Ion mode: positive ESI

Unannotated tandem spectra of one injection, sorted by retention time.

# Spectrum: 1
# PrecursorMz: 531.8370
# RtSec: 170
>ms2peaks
197.137 26
198.959 25
216.915 22
220.929 39
226.946 100
232.860 23
242.923 32
255.171 23
258.318 24
262.919 39
270.963 27
304.982 28
306.852 36
329.218 25
330.913 38
366.190 22
366.988 41
402.909 37
408.782 23
433.923 24
435.366 52
443.314 23
456.198 22
466.169 23
473.788 22
482.922 26
490.836 23
522.106 25
END

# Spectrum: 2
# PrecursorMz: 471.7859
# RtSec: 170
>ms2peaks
200.952 100
209.049 20
211.028 14
215.178 16
218.101 16
222.151 15
226.951 21
233.194 14
258.922 14
288.921 45
294.916 32
294.933 14
305.053 13
305.288 16
315.822 14
316.930 15
335.971 22
345.977 13
356.904 22
358.889 21
358.906 14
377.947 16
404.048 13
412.138 15
413.270 14
426.797 15
469.323 23
469.338 17
END

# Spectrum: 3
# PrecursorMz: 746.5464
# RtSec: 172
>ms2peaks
204.957 5
226.953 16
245.219 8
245.228 7
253.945 5
263.238 14
272.942 5
284.953 7
294.928 4
306.273 5
337.272 13
350.911 5
369.332 17
432.859 5
603.535 75
603.606 5
603.613 6
604.539 38
631.569 100
631.633 7
632.535 5
632.563 45
632.599 9
632.640 5
633.575 16
730.535 5
744.544 22
744.570 13
END

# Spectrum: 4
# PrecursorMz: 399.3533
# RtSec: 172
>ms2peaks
201.164 18
203.182 19
213.165 14
215.182 33
219.173 18
221.256 16
227.172 19
233.189 26
262.928 34
262.941 16
264.899 12
269.224 14
271.230 15
272.262 12
273.214 16
287.279 13
297.258 28
303.929 16
303.963 13
311.274 39
329.240 17
330.945 13
331.926 17
333.205 15
381.349 100
382.362 35
383.350 14
397.345 14
END

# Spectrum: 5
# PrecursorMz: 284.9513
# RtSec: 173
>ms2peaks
198.918 30
204.942 30
211.175 10
214.920 66
214.930 53
216.917 33
218.962 23
220.060 26
224.951 22
224.965 37
225.086 36
225.999 31
226.999 30
228.948 100
232.977 30
237.043 36
241.019 28
242.953 29
249.245 43
252.292 14
253.122 44
255.935 29
263.138 17
268.253 33
283.183 38
283.216 20
283.278 38
END

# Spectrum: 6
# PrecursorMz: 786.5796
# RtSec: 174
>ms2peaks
200.950 15
226.952 100
242.937 26
254.961 12
284.958 19
316.872 22
325.206 19
329.243 25
330.250 19
430.834 14
438.813 21
439.210 17
439.226 20
461.196 23
504.243 32
506.356 16
508.284 14
524.359 23
524.376 20
524.851 15
603.530 15
668.840 14
676.829 12
717.766 16
783.572 81
784.551 21
784.587 86
END

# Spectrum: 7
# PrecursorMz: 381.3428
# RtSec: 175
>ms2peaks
194.866 23
195.119 63
195.129 42
200.140 12
200.175 12
200.975 12
201.994 11
208.881 22
208.901 11
214.166 13
222.862 11
223.875 13
226.895 27
227.890 12
231.863 11
238.907 12
250.091 11
250.106 12
253.884 12
255.213 11
259.180 13
269.232 12
274.901 12
331.918 19
331.935 14
333.053 70
334.059 13
379.336 100
END

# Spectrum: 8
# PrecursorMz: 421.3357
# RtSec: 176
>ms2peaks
195.128 18
198.951 23
204.959 21
207.139 19
216.922 45
216.949 18
218.917 33
220.934 35
226.952 34
239.147 100
281.290 20
283.108 22
288.949 18
295.209 19
299.899 19
304.903 18
313.945 19
319.982 18
326.972 18
339.902 18
354.007 18
363.885 21
364.198 19
373.153 25
375.176 21
382.230 18
405.955 18
415.204 20
END

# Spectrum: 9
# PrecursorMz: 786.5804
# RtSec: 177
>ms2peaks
226.951 62
341.297 34
502.329 47
506.362 35
524.371 100
603.530 65
END

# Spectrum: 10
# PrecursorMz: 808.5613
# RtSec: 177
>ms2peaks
226.950 45
262.921 8
263.240 7
288.919 8
288.940 7
294.926 7
362.933 9
392.933 7
446.814 8
453.160 8
465.243 15
468.006 6
490.883 6
502.327 13
506.355 7
524.308 7
603.537 100
603.576 20
604.533 31
604.549 19
616.806 7
625.523 85
626.523 50
627.531 12
749.480 8
749.507 55
750.507 19
788.532 17
END

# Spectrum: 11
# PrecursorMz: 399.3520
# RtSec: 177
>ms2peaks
199.152 4
200.157 4
201.161 4
205.160 7
213.164 12
219.180 7
227.182 6
231.172 6
232.177 4
241.195 14
253.194 4
255.211 11
259.205 6
259.242 5
271.205 5
273.255 12
285.254 5
297.258 6
301.292 4
329.320 10
331.916 6
339.310 6
365.321 8
366.334 7
379.336 6
381.351 100
382.358 16
397.352 5
END

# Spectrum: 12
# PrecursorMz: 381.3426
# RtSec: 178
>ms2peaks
195.121 23
195.135 5
197.128 8
199.151 12
203.057 5
208.882 10
214.986 8
241.195 10
244.917 8
246.937 5
251.862 5
265.114 5
265.233 5
274.962 6
276.876 12
278.931 7
286.921 6
294.920 5
301.298 13
322.918 7
322.938 9
323.948 7
333.031 8
333.048 16
376.303 6
379.103 6
379.336 100
379.361 15
END

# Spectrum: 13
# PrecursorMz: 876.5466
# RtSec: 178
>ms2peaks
198.956 8
200.955 9
226.955 64
294.932 7
362.927 6
421.350 8
465.238 7
465.308 8
569.409 8
603.538 24
604.529 9
604.547 8
625.513 81
625.571 7
625.629 7
626.521 27
674.729 7
749.513 66
750.519 28
751.517 8
801.862 7
808.586 100
808.678 14
809.597 32
809.627 8
809.663 6
810.577 9
810.603 7
END

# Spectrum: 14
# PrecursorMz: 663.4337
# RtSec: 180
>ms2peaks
199.132 15
204.922 18
226.954 68
246.946 20
289.110 18
313.755 17
383.148 21
385.180 19
400.901 18
402.919 30
413.909 23
424.892 14
429.866 24
439.201 100
439.228 22
440.206 37
456.813 14
495.251 40
495.273 63
495.290 35
496.273 35
536.819 14
550.821 21
554.772 18
607.362 16
607.434 19
608.385 17
608.392 24
END

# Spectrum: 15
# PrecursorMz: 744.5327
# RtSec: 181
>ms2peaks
200.953 20
226.950 86
226.965 35
263.236 15
267.274 18
288.920 24
294.862 13
305.947 19
362.930 21
404.904 15
464.914 21
464.927 29
493.886 20
537.933 17
603.541 100
604.535 21
604.558 27
604.829 21
629.367 14
631.571 17
668.844 17
685.427 28
685.451 52
686.412 31
686.445 67
703.937 13
706.669 15
744.527 16
END

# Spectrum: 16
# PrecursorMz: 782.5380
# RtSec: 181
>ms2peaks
200.951 9
225.105 28
226.953 100
242.922 9
267.925 13
271.001 10
274.933 10
298.972 13
311.293 13
371.060 9
404.180 9
406.907 14
427.888 11
468.807 9
507.143 9
520.334 9
524.370 13
534.898 15
604.832 11
651.159 9
668.752 9
733.259 13
756.500 9
767.784 9
780.558 14
END

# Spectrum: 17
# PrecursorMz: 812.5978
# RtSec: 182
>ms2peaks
198.956 19
200.962 13
226.953 100
243.939 9
272.941 12
288.924 17
308.896 9
317.255 10
344.038 10
362.916 13
460.350 10
461.806 13
494.881 19
515.761 11
549.824 12
549.836 15
598.784 10
598.812 12
625.506 20
630.897 15
647.722 13
673.946 9
719.859 12
809.587 80
809.616 30
810.575 45
810.608 33
810.914 12
END

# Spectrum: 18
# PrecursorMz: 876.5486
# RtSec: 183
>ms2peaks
226.950 91
226.979 23
227.066 15
242.927 53
242.950 38
256.964 20
304.959 18
346.928 26
437.187 20
563.167 15
602.848 19
603.535 41
603.552 28
625.513 84
626.520 53
630.787 24
644.811 16
749.520 39
750.522 22
776.299 16
787.506 20
808.547 24
808.567 29
808.590 100
809.578 34
871.785 16
874.968 18
876.561 33
END

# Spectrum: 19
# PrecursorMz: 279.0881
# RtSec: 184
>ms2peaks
200.103 11
201.045 100
201.064 15
201.088 24
202.046 21
203.005 12
203.031 12
203.998 9
205.016 20
218.020 18
219.056 77
219.082 10
220.056 31
220.933 9
221.019 15
221.144 12
221.899 13
221.937 12
222.047 11
223.033 12
223.104 9
226.902 10
230.093 9
235.169 13
239.920 11
242.069 9
258.995 9
259.087 12
END

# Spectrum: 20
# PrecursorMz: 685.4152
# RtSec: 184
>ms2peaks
200.951 21
225.040 12
226.045 12
226.951 100
227.042 17
239.097 26
241.094 18
268.951 12
272.951 15
272.965 18
286.930 17
288.920 11
317.945 17
338.928 20
343.008 12
348.862 11
359.024 27
396.916 14
400.303 12
408.900 16
429.085 22
429.190 16
430.904 18
481.869 14
484.850 16
498.390 13
586.205 11
643.148 11
END

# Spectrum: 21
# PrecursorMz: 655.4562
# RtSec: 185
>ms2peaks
200.953 38
216.924 22
226.951 100
242.927 44
248.938 23
250.113 26
260.926 47
272.924 26
284.942 23
331.929 23
353.925 23
356.917 23
359.153 27
390.260 26
404.796 24
442.959 26
483.362 44
494.771 27
497.837 23
498.848 26
519.839 26
522.809 24
532.801 23
570.288 27
581.240 32
612.769 23
614.643 23
630.755 27
END

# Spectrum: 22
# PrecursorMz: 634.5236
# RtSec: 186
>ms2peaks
226.951 21
261.221 8
262.918 3
263.240 11
288.919 5
337.273 100
338.277 24
339.287 8
430.909 4
555.848 3
599.501 71
599.570 8
600.509 45
601.509 7
617.511 51
618.520 18
END

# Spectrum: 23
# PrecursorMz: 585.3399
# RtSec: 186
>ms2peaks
197.128 14
198.954 20
200.952 21
216.922 27
226.952 100
232.881 15
259.942 14
269.069 16
282.925 14
286.923 24
292.927 17
295.217 14
298.948 14
310.921 26
327.307 15
362.951 15
364.939 20
371.231 18
382.920 22
398.907 15
404.883 20
405.941 19
422.850 17
430.858 15
446.959 23
466.771 16
472.880 20
521.172 15
END

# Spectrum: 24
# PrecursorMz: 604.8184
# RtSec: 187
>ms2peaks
198.955 21
200.955 12
226.951 100
226.974 21
233.175 13
286.924 17
286.940 20
294.924 13
305.923 22
309.276 17
313.731 16
317.151 12
336.924 26
358.976 11
362.930 32
364.934 22
398.897 23
468.821 13
502.336 20
504.457 15
534.804 13
536.841 30
536.858 29
536.887 13
545.819 13
577.842 15
598.364 12
602.507 18
END

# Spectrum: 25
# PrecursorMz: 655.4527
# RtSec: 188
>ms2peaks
198.955 19
198.965 19
206.092 16
226.951 100
227.151 19
234.177 19
239.165 18
243.937 18
278.959 17
288.920 20
294.880 16
337.033 20
342.954 16
353.878 16
354.958 16
374.903 17
382.924 25
399.837 17
404.892 20
409.872 23
448.686 19
458.867 16
513.905 16
517.875 20
566.831 16
605.020 24
640.829 16
642.271 18
END

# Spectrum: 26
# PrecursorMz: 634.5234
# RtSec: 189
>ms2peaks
226.954 7
261.225 6
263.234 6
337.273 100
338.278 24
339.290 6
599.502 53
600.508 27
601.513 5
617.512 26
617.564 5
618.515 14
619.526 3
END

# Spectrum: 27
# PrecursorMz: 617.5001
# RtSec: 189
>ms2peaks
216.903 14
226.886 11
226.950 100
236.970 13
244.208 19
288.925 25
306.898 12
331.310 12
335.211 11
339.288 15
363.961 12
368.920 20
371.959 19
372.228 14
377.915 11
382.910 11
387.865 14
392.855 12
424.962 17
437.187 28
438.933 21
449.050 12
481.903 16
500.864 13
502.900 20
607.332 12
614.477 16
617.501 21
END

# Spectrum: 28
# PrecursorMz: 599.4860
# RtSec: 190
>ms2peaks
198.954 38
198.976 18
226.952 100
232.843 13
242.992 12
243.935 27
260.918 12
299.260 38
299.292 12
324.863 12
326.115 13
357.145 16
386.921 16
389.905 14
396.803 20
398.897 15
415.254 16
420.873 21
427.990 18
429.896 15
460.948 12
482.283 14
496.932 14
522.878 15
533.126 16
534.850 16
554.838 18
562.492 28
END

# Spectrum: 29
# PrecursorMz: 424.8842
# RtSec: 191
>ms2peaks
198.956 13
211.925 10
218.917 15
220.933 54
226.949 16
239.145 47
239.164 13
240.158 10
244.899 16
265.904 11
288.923 100
305.931 10
306.852 11
320.831 11
324.362 10
326.139 11
331.911 17
331.924 38
331.949 10
332.925 15
358.877 12
363.176 11
363.193 12
364.958 11
367.955 17
387.313 10
389.271 12
423.244 10
END

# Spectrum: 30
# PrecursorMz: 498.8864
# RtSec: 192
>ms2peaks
199.967 8
220.896 7
226.951 100
226.972 7
226.983 8
258.934 7
281.157 9
283.166 14
283.206 11
284.139 8
293.951 7
294.924 15
294.939 15
294.954 7
306.968 7
333.920 7
334.934 7
336.855 7
344.993 7
362.935 18
370.901 7
371.162 11
430.849 17
459.333 9
460.820 7
462.932 7
467.841 12
468.888 11
END

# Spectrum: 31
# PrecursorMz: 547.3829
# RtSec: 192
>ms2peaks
211.022 12
211.026 9
221.141 5
226.950 8
246.937 7
249.210 5
249.214 7
249.240 5
251.230 4
267.923 5
272.899 4
278.897 4
305.138 100
305.168 9
306.136 9
323.152 17
336.812 4
346.169 4
356.914 6
396.988 5
426.784 6
434.892 6
454.862 4
471.786 6
471.812 5
489.785 5
489.833 4
501.026 5
END

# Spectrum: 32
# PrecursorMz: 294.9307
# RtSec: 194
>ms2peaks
197.948 24
199.026 23
199.870 20
200.004 20
214.157 15
217.016 10
217.154 20
218.955 25
220.867 22
226.153 14
226.951 100
226.983 18
227.905 30
228.954 25
245.986 8
248.967 30
249.160 19
260.169 16
262.922 22
264.872 14
265.139 9
270.006 26
271.952 29
275.210 32
278.207 19
293.172 18
293.216 9
293.282 23
END

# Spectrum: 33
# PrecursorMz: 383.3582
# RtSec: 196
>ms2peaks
198.959 22
203.175 21
217.200 24
221.265 14
226.987 14
236.949 14
243.205 22
244.990 38
270.919 24
273.271 16
274.282 15
274.918 26
283.876 14
286.148 15
286.926 100
303.939 15
308.982 14
314.708 18
320.949 14
321.300 16
322.954 15
328.982 14
329.907 15
333.047 69
334.044 24
346.875 15
353.958 14
381.360 15
END

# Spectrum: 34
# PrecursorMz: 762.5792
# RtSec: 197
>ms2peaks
198.957 9
209.018 8
226.949 100
242.927 12
288.919 23
293.085 8
294.965 8
318.918 7
376.900 14
418.320 11
424.880 8
442.903 9
446.842 12
474.855 10
488.910 10
550.875 13
559.871 9
563.008 8
572.641 8
599.491 11
599.516 11
612.949 9
645.594 20
646.590 17
648.907 13
677.402 8
696.797 11
760.552 8
END

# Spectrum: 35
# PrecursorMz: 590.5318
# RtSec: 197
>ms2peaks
226.950 100
247.091 26
256.992 27
257.014 29
260.039 26
273.884 27
286.985 36
288.918 36
304.967 31
306.860 29
307.290 29
328.915 31
336.945 30
340.962 48
383.855 44
386.173 27
386.919 36
388.865 35
390.871 28
396.923 61
397.022 40
410.828 40
422.864 36
431.341 30
450.852 27
472.387 27
496.821 30
534.194 30
END

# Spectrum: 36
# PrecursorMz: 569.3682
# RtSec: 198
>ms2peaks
200.950 15
206.969 14
226.950 48
232.907 15
242.922 17
266.276 19
266.280 24
266.285 19
284.293 100
284.312 19
284.316 14
302.316 14
336.803 17
363.932 13
371.227 60
387.871 16
404.907 15
405.052 12
479.909 14
489.804 12
498.834 13
501.781 11
550.545 42
550.560 36
550.571 37
551.555 19
551.890 14
553.406 15
END

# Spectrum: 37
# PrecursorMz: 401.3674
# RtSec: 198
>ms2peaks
200.949 11
201.163 24
201.183 12
203.181 16
205.196 11
220.210 11
220.936 17
221.229 11
240.946 10
255.208 10
262.927 17
262.940 11
264.912 19
271.162 11
273.253 10
276.265 10
289.290 11
303.930 23
303.944 12
305.926 31
305.966 10
318.898 11
327.947 10
336.898 10
383.368 100
384.368 14
384.421 10
399.315 18
END

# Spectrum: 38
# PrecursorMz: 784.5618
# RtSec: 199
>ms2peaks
200.950 11
226.951 23
226.967 15
242.924 22
253.246 12
255.152 11
288.936 14
385.175 10
412.871 11
443.946 10
455.249 18
455.264 22
521.823 9
555.754 9
579.531 61
580.538 16
580.553 16
601.509 38
601.527 32
602.524 34
705.790 10
708.261 10
719.712 9
725.487 10
725.495 15
725.527 18
782.567 100
782.967 15
END

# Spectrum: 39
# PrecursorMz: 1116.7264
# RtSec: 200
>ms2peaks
226.951 17
242.926 5
294.936 4
694.672 100
694.743 4
695.675 39
696.665 6
696.676 6
696.688 5
784.595 3
954.703 15
954.735 3
955.707 9
955.715 6
956.706 4
1116.743 9
END

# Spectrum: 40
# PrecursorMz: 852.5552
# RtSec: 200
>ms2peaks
214.929 10
216.955 11
226.951 100
242.948 10
254.948 12
267.920 10
274.939 11
281.894 11
294.863 10
509.726 11
576.784 10
579.525 20
579.543 28
580.532 16
601.513 62
602.513 21
683.820 11
713.710 10
725.515 60
726.510 21
727.568 11
739.428 12
759.796 13
784.579 97
785.580 36
785.634 10
786.585 12
849.538 10
END

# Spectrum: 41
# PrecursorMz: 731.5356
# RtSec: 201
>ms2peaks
194.934 7
216.920 10
226.947 21
226.957 20
226.960 16
227.183 6
228.957 7
288.919 9
411.315 9
412.296 22
413.301 14
422.871 6
430.913 7
433.308 35
434.287 9
434.304 11
444.287 6
451.304 8
451.325 9
569.831 6
592.878 6
614.824 7
713.553 100
713.585 12
714.544 39
714.550 49
715.565 9
715.592 10
END

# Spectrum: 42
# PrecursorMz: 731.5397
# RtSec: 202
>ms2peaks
198.953 5
198.960 6
226.955 28
264.839 6
306.858 6
324.893 7
355.149 6
356.905 6
362.927 6
393.314 5
394.323 8
411.284 7
412.287 14
412.325 7
413.300 7
425.296 5
433.306 64
434.306 9
444.281 7
450.886 6
451.316 12
498.893 6
713.507 9
713.552 100
713.622 7
714.550 74
715.540 12
729.490 5
END

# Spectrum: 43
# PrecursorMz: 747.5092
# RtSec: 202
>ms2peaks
219.100 10
226.951 100
242.930 14
288.921 15
300.897 12
314.933 10
329.138 10
339.242 11
347.945 11
351.185 12
409.922 10
431.875 11
436.750 10
446.889 10
471.831 11
479.234 21
528.853 12
545.837 12
569.813 14
591.863 10
606.544 10
608.829 12
640.823 12
644.830 11
677.187 11
685.406 11
705.416 12
745.535 35
END

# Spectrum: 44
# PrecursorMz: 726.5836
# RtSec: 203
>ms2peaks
198.954 7
226.951 30
251.176 18
267.172 19
269.193 31
270.193 12
270.234 9
285.185 11
285.223 7
287.202 22
375.304 51
376.306 12
377.327 16
393.314 100
393.358 11
394.319 41
411.325 64
411.357 16
412.332 15
413.332 9
433.307 8
449.305 9
655.541 9
656.555 7
657.844 10
673.554 13
713.539 11
713.555 9
END

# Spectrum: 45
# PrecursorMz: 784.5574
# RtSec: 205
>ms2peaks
200.947 27
215.054 11
226.952 100
230.200 12
237.006 12
294.933 12
323.928 14
362.925 11
420.932 12
447.261 13
472.875 11
487.866 12
513.053 12
540.805 15
551.351 11
552.908 12
579.526 27
579.543 55
580.546 12
601.511 75
602.524 20
605.915 13
610.876 12
652.822 19
657.781 14
725.505 36
764.763 18
782.563 93
END

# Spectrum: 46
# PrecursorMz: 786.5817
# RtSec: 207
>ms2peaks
218.958 9
220.928 12
226.951 100
278.895 9
284.984 8
288.915 14
288.928 21
294.938 13
330.235 9
332.917 9
362.940 9
424.902 9
430.893 9
452.850 12
478.823 9
487.868 15
493.124 8
510.835 12
510.857 8
579.540 15
601.511 20
620.764 9
650.891 11
673.817 9
725.510 16
771.753 10
783.578 28
784.586 81
END

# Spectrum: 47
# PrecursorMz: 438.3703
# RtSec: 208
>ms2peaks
211.019 8
226.942 8
226.964 15
239.149 100
239.165 25
239.193 12
243.971 8
255.913 8
260.926 8
284.976 8
300.896 19
301.223 9
305.120 8
306.144 11
307.853 9
310.847 9
322.880 9
324.910 9
334.127 8
349.909 13
351.810 8
352.899 8
371.160 10
375.200 8
377.922 25
381.941 12
409.934 20
418.261 8
END

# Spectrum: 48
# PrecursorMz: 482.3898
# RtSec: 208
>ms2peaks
208.899 9
208.952 10
209.895 11
226.951 15
239.153 8
248.952 8
272.907 9
282.832 9
283.175 100
283.204 22
284.182 13
285.180 9
295.212 9
308.896 14
334.891 14
345.192 8
345.952 9
346.898 8
346.972 8
354.984 8
368.205 9
382.949 9
414.986 10
415.924 10
427.655 9
449.946 9
450.274 9
462.830 9
END

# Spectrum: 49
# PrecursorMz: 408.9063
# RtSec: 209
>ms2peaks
194.949 9
195.123 100
196.132 9
204.954 42
214.951 9
215.115 9
225.054 18
226.952 30
245.237 9
250.178 11
253.936 9
256.970 22
262.922 11
263.198 10
272.946 41
282.056 10
291.149 9
303.918 10
325.846 10
332.928 11
335.015 11
361.032 10
368.908 9
376.238 10
378.787 10
383.827 9
406.316 10
407.313 10
END

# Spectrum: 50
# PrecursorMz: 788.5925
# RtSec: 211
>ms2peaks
198.957 19
220.937 8
226.013 7
226.952 100
230.988 7
248.943 8
288.927 10
294.938 11
303.899 7
304.957 11
312.956 8
314.920 7
353.089 7
358.964 13
362.925 11
362.946 8
388.942 7
465.223 8
466.916 7
476.815 11
563.749 8
585.786 7
588.884 7
641.802 7
672.388 8
696.833 9
786.590 60
786.620 35
END

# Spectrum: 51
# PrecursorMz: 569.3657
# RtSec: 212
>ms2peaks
199.993 11
200.962 10
213.128 10
226.951 100
270.953 15
336.813 11
337.804 11
350.897 13
362.929 11
368.875 10
371.227 50
388.915 10
389.000 11
426.990 11
430.909 21
433.847 11
444.904 14
453.787 19
456.915 14
457.847 15
471.810 13
481.823 17
485.846 11
489.798 16
499.868 12
502.794 15
513.839 11
556.884 15
END
